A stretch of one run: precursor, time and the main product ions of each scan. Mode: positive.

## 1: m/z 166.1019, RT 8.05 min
84.9637|7
85.0393|7
108.0511|5
115.9657|16
124.0867|94
125.0840|28
126.0702|7
138.1007|5
148.0871|22
149.0708|5
151.0162|6
166.0983|100

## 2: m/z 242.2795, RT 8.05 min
162.0802|5
184.9024|9
196.9628|5
200.2064|5
201.0580|8
201.1647|5
205.9989|4
221.1545|8
242.2829|100

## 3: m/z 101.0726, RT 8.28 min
98.0130|9
101.0710|100

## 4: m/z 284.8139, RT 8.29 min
82.9441|58
90.9788|50
97.1034|63
134.9832|45
135.1212|74
163.1484|45
206.9673|42
210.8804|79
213.1831|89
215.8903|45
218.8843|66
220.8800|61
228.8946|66
231.8649|50
238.8747|79
247.2375|63
249.1832|53
261.8914|100
263.8921|50
267.2054|61
279.9030|97

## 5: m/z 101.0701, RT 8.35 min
84.0939|6
101.0717|100

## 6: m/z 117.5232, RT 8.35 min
87.9379|100
93.9431|69

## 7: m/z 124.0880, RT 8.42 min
82.0647|1
84.0588|1
107.0585|2
124.0865|100

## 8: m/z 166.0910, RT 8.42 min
80.9475|4
81.0398|3
83.0661|4
84.0439|9
85.0391|5
106.0396|7
107.0599|6
123.0918|5
124.0876|100
125.0714|15
133.9727|4
148.0935|6

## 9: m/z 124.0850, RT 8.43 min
79.0549|1
83.0593|2
97.0420|1
101.1139|1
116.9734|1
119.1219|1
124.0868|100

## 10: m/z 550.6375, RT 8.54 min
76.0385|21
119.0783|21
185.8851|19
186.1270|22
197.1544|23
204.0885|21
218.9138|17
244.0886|23
244.1680|21
282.2775|22
284.3035|27
284.8214|38
287.1819|16
297.2758|22
298.3455|100
299.3510|37
323.0687|16
382.9561|16
384.7281|21
402.7545|20
417.1886|22
431.6691|19
455.9070|18
482.7654|17
523.7943|18
535.5251|19
547.3920|27
548.3401|28
548.7733|25

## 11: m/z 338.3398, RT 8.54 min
83.0845|49
97.1025|35
130.0604|37
137.1369|43
156.0412|28
181.0787|28
183.0651|37
200.2408|37
204.8829|34
209.0814|35
242.1037|28
254.2864|32
295.8685|62
308.9045|42
336.1444|25
338.3444|100

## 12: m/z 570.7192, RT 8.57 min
80.9466|8
81.0300|15
117.0939|8
152.9651|7
164.0112|8
184.8900|19
186.1210|9
217.0829|8
224.1582|11
233.0828|8
244.1641|18
247.8275|18
253.2525|11
259.0062|7
264.1526|7
270.2724|10
282.3066|12
283.2762|7
284.8226|9
295.9363|9
300.2914|33
311.2975|9
346.7932|12
354.7937|7
400.7373|13
422.7466|12
424.1943|8
426.7231|9
444.4001|8
513.1818|7
532.0068|8
549.5153|7
568.5662|44
570.7148|100

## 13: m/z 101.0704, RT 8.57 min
100.0744|17
100.1174|4
100.5125|9
101.0717|100
101.2558|5

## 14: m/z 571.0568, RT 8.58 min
90.0541|4
130.0913|4
137.0560|4
184.8898|6
200.8628|5
232.1147|5
235.9093|4
247.8264|4
268.2155|5
275.1676|5
282.2738|4
283.2899|4
284.2996|4
285.2975|4
300.2893|16
306.2883|5
307.1167|4
312.3417|5
380.2679|6
401.0013|4
405.2291|4
435.2870|4
519.3997|5
523.2004|6
524.9195|4
525.0401|5
533.9233|4
552.5111|5
568.5285|9
568.5591|10
569.3227|4
569.5276|7
571.0531|100

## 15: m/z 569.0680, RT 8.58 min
82.9437|44
90.9745|44
115.9690|62
127.0289|48
151.0522|50
158.9671|68
165.1170|46
182.8941|52
184.9061|52
198.8590|46
215.1550|52
221.1016|56
226.9501|100
247.8244|84
268.8185|54
273.1897|48
280.2737|52
282.2748|74
285.8156|50
291.2261|50
296.9034|54
300.2810|52
301.2895|46
302.2062|46
336.9270|56
358.7443|48
400.7065|48
434.8283|52
473.7900|48
487.3471|58
487.8823|58
566.5519|92
567.3740|60
567.5657|92

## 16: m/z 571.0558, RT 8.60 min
81.0307|5
117.0898|4
175.1382|5
184.8941|3
186.1249|6
215.1492|5
269.1013|3
270.2776|3
273.1906|5
282.2797|5
285.8149|4
286.8719|5
291.2226|5
295.8968|3
300.2944|8
310.3172|3
352.8033|3
497.8195|3
507.5632|5
523.2723|3
532.3563|3
541.8874|3
550.6779|5
564.3152|3
568.5717|18
568.9824|3
571.0533|100

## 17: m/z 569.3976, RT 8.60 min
81.0306|52
117.0958|27
144.9871|35
158.1266|27
173.9215|26
200.1073|33
231.1002|45
244.1637|48
255.2918|29
282.2767|100
284.8193|27
300.2914|65
301.2974|26
311.3102|57
312.3281|41
363.1713|27
371.2386|39
399.9451|33
402.7562|26
487.3222|26
531.0368|26
535.2551|31
567.3719|43
567.7787|25

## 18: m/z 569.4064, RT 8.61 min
90.0641|52
117.0928|65
158.1237|64
186.1253|68
215.1432|41
226.9463|56
244.1701|79
252.2628|58
253.2737|48
264.2739|89
282.2809|73
284.2878|50
300.2886|100
352.8048|83
422.7424|45
458.3235|56
530.6535|52
541.0436|48
567.3534|73

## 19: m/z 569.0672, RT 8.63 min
81.0321|100
99.0810|40
117.0930|90
175.1311|99
186.1244|91
215.1379|71
244.1700|91
248.1717|43
282.2904|83
291.2205|48
299.7396|40
300.2926|53
301.2899|92
302.7110|52
312.3241|49
325.2191|78
342.2257|40
389.2454|42
503.5694|56
525.3578|44
526.8948|39
541.6203|64
554.6468|39
565.5587|42
566.4385|49
567.3655|90

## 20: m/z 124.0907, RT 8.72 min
83.0598|2
84.0592|1
97.1036|1
107.0621|1
124.0871|100

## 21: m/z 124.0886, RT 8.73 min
83.0664|1
84.0540|1
95.8825|1
124.0869|100

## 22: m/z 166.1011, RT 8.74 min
124.0569|3
124.0875|55
125.0798|4
138.1030|4
148.0871|3
166.0980|100

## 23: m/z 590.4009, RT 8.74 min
79.0672|4
81.0306|5
117.0933|6
184.8894|3
215.1438|3
234.1898|4
236.2360|12
251.1294|4
252.2666|5
264.2704|41
265.2759|5
282.2837|6
284.8124|6
464.9999|4
465.6802|4
543.7294|3
576.5724|32
576.6334|3
587.4874|11
587.5510|100
588.3868|8
588.4598|6
588.5527|55
590.4060|84

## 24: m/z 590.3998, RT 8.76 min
117.0920|9
175.1326|7
184.8902|4
186.1288|4
215.1474|6
237.2452|3
247.8314|6
252.2686|6
264.2361|3
264.2703|21
267.1777|3
310.3161|4
558.5558|3
576.5740|22
587.4808|5
587.5511|100
588.5525|47
590.3993|97

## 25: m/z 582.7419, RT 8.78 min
81.0329|30
95.0859|12
111.1118|14
117.0916|100
157.1033|13
162.9064|12
175.1294|33
184.8890|16
185.8947|19
215.1506|25
244.1566|14
247.8346|30
281.2494|19
290.3465|13
291.2260|12
302.3521|13
305.8691|13
371.7528|14
372.9785|18
389.2539|13
485.3416|14
506.5900|16
545.0239|12
564.5811|12
579.6915|12
580.3361|12

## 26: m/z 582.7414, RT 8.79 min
80.9487|66
81.0329|60
109.1006|74
117.0868|100
148.0526|44
157.0994|47
175.1301|44
185.1185|56
186.1255|84
187.0392|47
190.8941|59
215.1445|51
228.8167|52
245.2258|62
247.8290|48
273.1844|45
279.2660|71
325.7821|56
371.2187|47
517.3479|48
520.2201|41
525.3417|42
535.4995|42
538.8848|41

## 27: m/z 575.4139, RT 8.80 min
90.9791|10
99.0830|14
107.0839|10
117.0898|11
137.1003|12
157.1023|9
168.0378|11
175.1318|9
186.1218|21
200.9574|15
205.1485|11
208.2267|12
208.9789|10
216.1521|11
233.1702|13
236.2348|20
241.1095|9
242.8479|16
250.2024|9
263.2405|17
264.2255|16
264.2678|100
265.2707|18
269.2857|13
273.1841|16
282.2828|21
291.2204|10
292.2233|9
301.2049|9
346.7901|14
424.7265|9
429.3028|12
439.1602|10
534.9675|10
573.3646|23
575.4151|11

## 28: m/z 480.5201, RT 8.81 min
80.9494|5
99.0796|4
140.9062|4
148.0442|4
152.1533|4
154.9877|3
176.0437|4
184.8837|3
204.9580|4
226.9546|5
229.2332|4
242.2860|4
248.8929|3
256.2710|8
281.1019|5
284.8231|5
309.9628|5
341.7656|3
352.8031|4
406.3911|5
435.3412|5
480.5135|100

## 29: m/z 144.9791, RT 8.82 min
121.9672|100
123.9656|8
131.9624|13
144.9827|26

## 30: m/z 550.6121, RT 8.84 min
107.9696|11
184.8874|16
185.8839|9
193.9205|9
201.0307|8
227.0859|15
233.0259|18
252.1112|8
268.9398|11
271.1258|11
279.2787|8
282.2689|11
296.2990|8
296.3282|15
297.3073|9
298.3516|100
299.3100|12
302.8221|9
312.0660|18
323.2523|8
346.3524|14
352.8279|12
378.7872|11
384.7159|12
436.0384|9
452.2912|11
463.2285|8
463.6804|11
467.1541|9
496.5452|11
506.6837|11
528.9879|8
530.3534|10
548.4636|13

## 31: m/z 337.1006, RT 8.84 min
97.1038|2
151.9723|5
156.0326|3
157.1305|4
163.0777|4
173.0717|3
174.0096|3
190.8888|3
265.1648|2
293.9112|3
297.1614|3
302.1601|4
335.2668|3
337.1054|100

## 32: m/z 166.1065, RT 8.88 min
83.0585|6
124.0877|100
125.0861|29
126.0725|4
150.0667|4

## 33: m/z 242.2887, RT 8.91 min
85.1017|100
184.8777|29
189.1254|32
202.0655|30
229.1755|49

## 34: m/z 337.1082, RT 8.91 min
165.1456|2
169.0127|3
208.9987|3
212.0857|2
267.0540|2
301.2981|2
334.7000|2
335.1856|3
335.2182|8
337.1048|100

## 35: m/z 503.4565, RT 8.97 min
138.0862|6
151.0133|8
165.1376|8
165.9281|9
168.0348|9
170.9150|7
184.8914|10
195.9691|6
220.0960|6
222.9463|6
228.9300|7
232.0230|6
232.0876|11
254.8749|8
261.9889|9
269.8755|6
301.2068|6
310.8356|6
339.0126|10
347.7896|6
386.1021|9
388.8513|8
389.9130|7
399.2390|6
418.9817|7
436.8890|10
436.9748|8
443.3523|6
445.3581|10
495.4911|8
495.6791|6
501.2280|8
501.3375|24
501.3823|10
501.4578|6
503.4515|100

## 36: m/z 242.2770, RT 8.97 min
79.0549|29
90.9787|100
99.1152|25
158.9602|25
174.9989|24
184.8899|83
201.9722|31

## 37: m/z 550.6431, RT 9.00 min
80.9436|7
127.1501|8
158.9568|10
161.0207|8
184.8853|8
185.8914|8
216.9247|18
226.9545|12
240.0678|9
247.9166|8
252.8767|8
261.1738|12
264.2674|8
271.0901|12
284.8165|7
293.9413|17
296.0580|8
298.3472|100
302.8138|10
338.8704|8
348.3341|13
362.7607|7
381.2072|8
436.8581|14
454.3443|10
483.0061|8
501.8910|8
534.4827|30
536.5283|8
547.0516|7
547.3154|8
547.3671|16
547.4062|10
547.4794|12
548.4371|15
548.8073|10

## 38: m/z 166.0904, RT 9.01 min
80.9470|5
83.0614|10
84.0408|4
85.0365|4
124.0873|100
125.0665|4
125.0888|6
126.0851|3
137.0843|5
148.0845|5

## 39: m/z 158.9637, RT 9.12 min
90.9767|100
117.9632|11
119.0860|7

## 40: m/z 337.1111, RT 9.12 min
140.9743|4
149.1633|3
153.0087|3
169.0351|7
184.8718|4
222.1128|4
230.1376|3
255.2695|5
263.1379|4
279.1209|3
280.1927|3
281.0419|3
309.2954|3
314.0404|4
335.1309|3
335.1880|3
337.1061|100

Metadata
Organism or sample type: Homo sapiens
MS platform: impact
Study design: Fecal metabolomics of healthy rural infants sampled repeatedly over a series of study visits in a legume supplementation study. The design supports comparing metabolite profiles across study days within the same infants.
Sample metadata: material: feces; method: C18 reverse phase, ESI positive, Maxis Impact HD; time: day 18; clinical group: healthy; extract: ethanol-water (9:1)
Study: Malawi Legume Study
Tags: Stool, metabolomics
Accession: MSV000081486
